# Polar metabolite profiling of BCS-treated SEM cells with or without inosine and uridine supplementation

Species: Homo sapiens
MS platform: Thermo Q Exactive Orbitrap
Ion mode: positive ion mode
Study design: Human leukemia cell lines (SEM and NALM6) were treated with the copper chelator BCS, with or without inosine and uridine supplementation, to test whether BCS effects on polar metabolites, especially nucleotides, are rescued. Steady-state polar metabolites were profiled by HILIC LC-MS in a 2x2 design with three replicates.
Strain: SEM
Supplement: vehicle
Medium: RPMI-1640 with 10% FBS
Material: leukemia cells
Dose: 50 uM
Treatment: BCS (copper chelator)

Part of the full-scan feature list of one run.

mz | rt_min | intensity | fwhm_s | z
130.086 | 2.73 | 5.9e5 | 14 | -
138.091 | 2.73 | 4.0e5 | 14 | -
498.978 | 2.73 | 3.7e5 | 8 | -
136.112 | 2.73 | 3.1e5 | 36 | -
104.071 | 2.73 | 2.9e5 | 25 | -
310.110 | 2.73 | 2.8e5 | 20 | -
89.060 | 2.75 | 5.5e5 | 15 | -
559.700 | 2.75 | 3.4e5 | 8 | -
150.128 | 2.75 | 2.6e5 | 24 | -
296.098 | 2.75 | 2.2e5 | 12 | -
131.162 | 2.75 | 2.0e5 | 15 | -
144.982 | 2.75 | 1.9e5 | 13 | -
673.911 | 2.77 | 3.2e5 | 13 | -
206.139 | 2.77 | 3.0e5 | 8 | -
474.291 | 2.77 | 2.8e5 | 13 | -
119.085 | 2.77 | 2.6e5 | 51 | -
640.586 | 2.77 | 1.8e5 | 9 | -
270.103 | 2.79 | 4.2e5 | 52 | -
496.806 | 2.79 | 2.8e5 | 6 | -
370.279 | 2.79 | 2.3e5 | 13 | -
126.055 | 2.81 | 2.7e5 | 14 | -
100.112 | 2.81 | 2.5e5 | 20 | -
357.087 | 2.81 | 2.4e5 | 8 | -
312.114 | 2.81 | 2.2e5 | 10 | -
188.055 | 2.83 | 6.5e5 | 15 | -
203.175 | 2.83 | 4.8e5 | 16 | -
256.092 | 2.83 | 3.2e5 | 13 | -
100.076 | 2.83 | 2.9e5 | 10 | -
298.096 | 2.83 | 2.6e5 | 6 | -
461.358 | 2.85 | 6.2e5 | 40 | -
98.071 | 2.85 | 3.0e5 | 10 | -
101.071 | 2.85 | 2.7e5 | 15 | -
393.158 | 2.85 | 2.6e5 | 6 | -
178.159 | 2.85 | 2.0e5 | 13 | -
169.086 | 2.85 | 1.9e5 | 6 | -
206.066 | 2.87 | 2.1e5 | 7 | -
212.149 | 2.87 | 2.1e5 | 6 | -
206.075 | 2.87 | 1.7e5 | 8 | -
422.977 | 2.91 | 3.0e5 | 12 | -
812.542 | 2.91 | 1.9e5 | 9 | -
294.054 | 2.93 | 4.9e5 | 30 | -
155.081 | 2.93 | 4.0e5 | 13 | -
139.075 | 2.93 | 2.1e5 | 13 | -
603.059 | 2.95 | 4.3e5 | 18 | -
128.107 | 2.95 | 3.8e5 | 38 | -
89.071 | 2.95 | 2.6e5 | 7 | -
309.126 | 2.95 | 2.4e5 | 7 | -
779.576 | 2.95 | 2.1e5 | 7 | -
482.404 | 2.95 | 1.9e5 | 12 | -
878.876 | 2.97 | 8.6e5 | 12 | 1
209.102 | 2.97 | 5.9e5 | 20 | -
156.102 | 2.97 | 5.0e5 | 18 | -
343.113 | 2.97 | 3.0e5 | 14 | -
681.482 | 2.97 | 2.4e5 | 16 | -
754.534 | 2.97 | 2.3e5 | 9 | -
797.586 | 2.97 | 2.3e5 | 23 | -
171.113 | 2.98 | 6.9e5 | 95 | -
544.358 | 2.98 | 4.1e5 | 13 | 3
731.605 | 2.98 | 3.5e5 | 45 | -
482.905 | 2.98 | 3.5e5 | 17 | -
906.601 | 2.98 | 2.8e5 | 16 | -
124.039 | 2.98 | 2.5e5 | 9 | -
840.568 | 2.98 | 2.5e5 | 16 | -
559.700 | 2.98 | 2.3e5 | 16 | -
717.560 | 2.98 | 2.3e5 | 20 | -
815.696 | 2.98 | 2.1e5 | 14 | -
487.005 | 2.98 | 2.1e5 | 20 | -
653.427 | 3.00 | 8.9e5 | 15 | -
698.455 | 3.00 | 5.8e5 | 16 | -
588.717 | 3.00 | 5.1e5 | 17 | -
691.433 | 3.00 | 4.9e5 | 13 | -
534.357 | 3.00 | 3.9e5 | 20 | -
755.994 | 3.00 | 3.7e5 | 30 | -
708.543 | 3.00 | 2.9e5 | 15 | -
532.385 | 3.00 | 2.9e5 | 78 | -
748.524 | 3.00 | 2.5e5 | 12 | -
556.369 | 3.00 | 2.4e5 | 10 | -
787.008 | 3.00 | 2.4e5 | 13 | -
394.352 | 3.00 | 2.2e5 | 10 | -
764.602 | 3.00 | 2.1e5 | 14 | -
354.120 | 3.02 | 3.9e5 | 42 | -
727.462 | 3.02 | 3.7e5 | 14 | -
445.728 | 3.02 | 3.5e5 | 22 | -
735.460 | 3.02 | 3.3e5 | 29 | -
733.981 | 3.02 | 3.2e5 | 14 | -
821.534 | 3.02 | 3.2e5 | 14 | 2
576.411 | 3.02 | 3.2e5 | 89 | -
918.084 | 3.02 | 3.1e5 | 7 | 2
609.399 | 3.02 | 2.7e5 | 9 | 2
836.543 | 3.02 | 2.5e5 | 16 | -
438.378 | 3.02 | 2.4e5 | 46 | -
589.052 | 3.02 | 2.4e5 | 13 | -
705.524 | 3.02 | 2.1e5 | 26 | -
846.903 | 3.04 | 5.1e5 | 17 | -
799.520 | 3.04 | 4.3e5 | 21 | 2
711.467 | 3.04 | 4.3e5 | 11 | 2
874.058 | 3.04 | 4.2e5 | 16 | -
446.225 | 3.04 | 3.9e5 | 36 | -
887.565 | 3.04 | 3.2e5 | 23 | -
628.537 | 3.04 | 2.8e5 | 25 | -
771.607 | 3.04 | 2.7e5 | 20 | -
647.410 | 3.04 | 2.5e5 | 16 | -
645.427 | 3.04 | 2.4e5 | 11 | -
743.495 | 3.04 | 2.3e5 | 8 | -
782.602 | 3.04 | 2.2e5 | 10 | -
574.376 | 3.04 | 2.2e5 | 10 | -
658.473 | 3.04 | 2.2e5 | 14 | -
760.510 | 3.04 | 2.1e5 | 9 | -
548.504 | 3.04 | 2.0e5 | 8 | -
475.012 | 3.06 | 8.7e5 | 20 | -
830.032 | 3.06 | 7.4e5 | 20 | 2
874.570 | 3.06 | 6.0e5 | 20 | -
778.008 | 3.06 | 4.2e5 | 23 | 2
311.073 | 3.06 | 3.9e5 | 10 | -
102.055 | 3.06 | 3.5e5 | 16 | -
705.449 | 3.06 | 3.1e5 | 25 | 2
742.982 | 3.06 | 2.9e5 | 15 | -
895.569 | 3.06 | 2.9e5 | 20 | 2
475.088 | 3.06 | 2.7e5 | 14 | -
342.191 | 3.06 | 2.5e5 | 8 | -
749.976 | 3.06 | 2.4e5 | 8 | -
746.527 | 3.06 | 2.3e5 | 15 | -
689.955 | 3.06 | 2.2e5 | 13 | -
702.562 | 3.06 | 2.2e5 | 6 | -
851.543 | 3.08 | 7.2e5 | 13 | 1
733.482 | 3.08 | 3.8e5 | 20 | -
683.435 | 3.08 | 3.6e5 | 14 | -
787.525 | 3.08 | 3.3e5 | 17 | -
571.687 | 3.08 | 3.1e5 | 17 | -
713.948 | 3.08 | 3.0e5 | 15 | -
962.621 | 3.08 | 2.9e5 | 15 | -
831.547 | 3.08 | 2.6e5 | 11 | -
757.973 | 3.08 | 2.5e5 | 13 | -
343.187 | 3.08 | 2.5e5 | 11 | -
822.634 | 3.08 | 2.4e5 | 40 | -
726.536 | 3.08 | 2.0e5 | 11 | -
121.040 | 3.10 | 6.7e5 | 21 | -
873.555 | 3.10 | 3.9e5 | 20 | -
842.955 | 3.10 | 3.9e5 | 37 | -
617.733 | 3.10 | 3.6e5 | 20 | -
700.571 | 3.10 | 3.0e5 | 20 | -
776.554 | 3.10 | 2.9e5 | 49 | -
735.961 | 3.10 | 2.9e5 | 16 | -
488.357 | 3.10 | 2.7e5 | 63 | -
669.421 | 3.10 | 2.7e5 | 23 | -
721.505 | 3.10 | 2.6e5 | 17 | -
605.549 | 3.10 | 2.4e5 | 20 | -
620.436 | 3.10 | 2.4e5 | 78 | -
782.472 | 3.12 | 8.1e5 | 21 | 2
502.040 | 3.12 | 7.4e5 | 8 | -
412.936 | 3.12 | 3.8e5 | 40 | -
689.454 | 3.12 | 3.6e5 | 18 | -
111.493 | 3.12 | 2.7e5 | 46 | -
315.122 | 3.12 | 2.3e5 | 6 | -
139.050 | 3.14 | 7.0e5 | 24 | -
737.435 | 3.14 | 6.5e5 | 20 | -
804.486 | 3.14 | 4.7e5 | 21 | 2
826.498 | 3.14 | 4.4e5 | 24 | 2
795.570 | 3.14 | 2.9e5 | 29 | -
702.498 | 3.14 | 2.7e5 | 17 | -
784.488 | 3.14 | 2.4e5 | 18 | -
377.166 | 3.14 | 2.4e5 | 84 | -
315.088 | 3.14 | 2.2e5 | 9 | -
370.279 | 3.14 | 2.2e5 | 15 | -
868.508 | 3.16 | 5.3e5 | 20 | -
749.474 | 3.16 | 3.4e5 | 28 | -
522.356 | 3.16 | 3.3e5 | 16 | -
563.346 | 3.16 | 2.8e5 | 15 | -
401.261 | 3.16 | 2.5e5 | 15 | -
225.196 | 3.16 | 1.7e5 | 8 | -
367.269 | 3.16 | 1.6e5 | 10 | -
465.286 | 3.18 | 7.2e5 | 16 | 2
202.180 | 3.18 | 4.0e5 | 22 | -
445.936 | 3.18 | 3.6e5 | 17 | -
208.170 | 3.18 | 2.9e5 | 23 | -
368.720 | 3.18 | 2.8e5 | 15 | -
509.312 | 3.18 | 2.3e5 | 23 | -
629.886 | 3.18 | 2.2e5 | 15 | -
445.952 | 3.19 | 9.1e5 | 39 | -
443.273 | 3.19 | 7.3e5 | 18 | 2
696.436 | 3.19 | 6.7e5 | 20 | -
411.944 | 3.19 | 4.0e5 | 44 | -
518.819 | 3.19 | 3.8e5 | 14 | -
379.249 | 3.19 | 2.9e5 | 16 | -
783.475 | 3.19 | 2.9e5 | 32 | -
149.071 | 3.19 | 2.2e5 | 13 | -
538.519 | 3.19 | 2.1e5 | 13 | -
520.509 | 3.19 | 2.1e5 | 37 | -
131.085 | 3.19 | 1.9e5 | 10 | -
840.568 | 3.19 | 1.8e5 | 11 | -
828.514 | 3.19 | 1.8e5 | 8 | -
399.748 | 3.21 | 4.1e5 | 17 | -
336.109 | 3.21 | 3.7e5 | 15 | -
912.537 | 3.21 | 3.3e5 | 14 | -
869.512 | 3.21 | 2.6e5 | 14 | -
541.334 | 3.21 | 1.9e5 | 11 | -
496.303 | 3.23 | 4.5e5 | 20 | -
309.126 | 3.23 | 3.5e5 | 28 | -
477.309 | 3.23 | 3.4e5 | 15 | -
390.732 | 3.23 | 2.6e5 | 15 | -
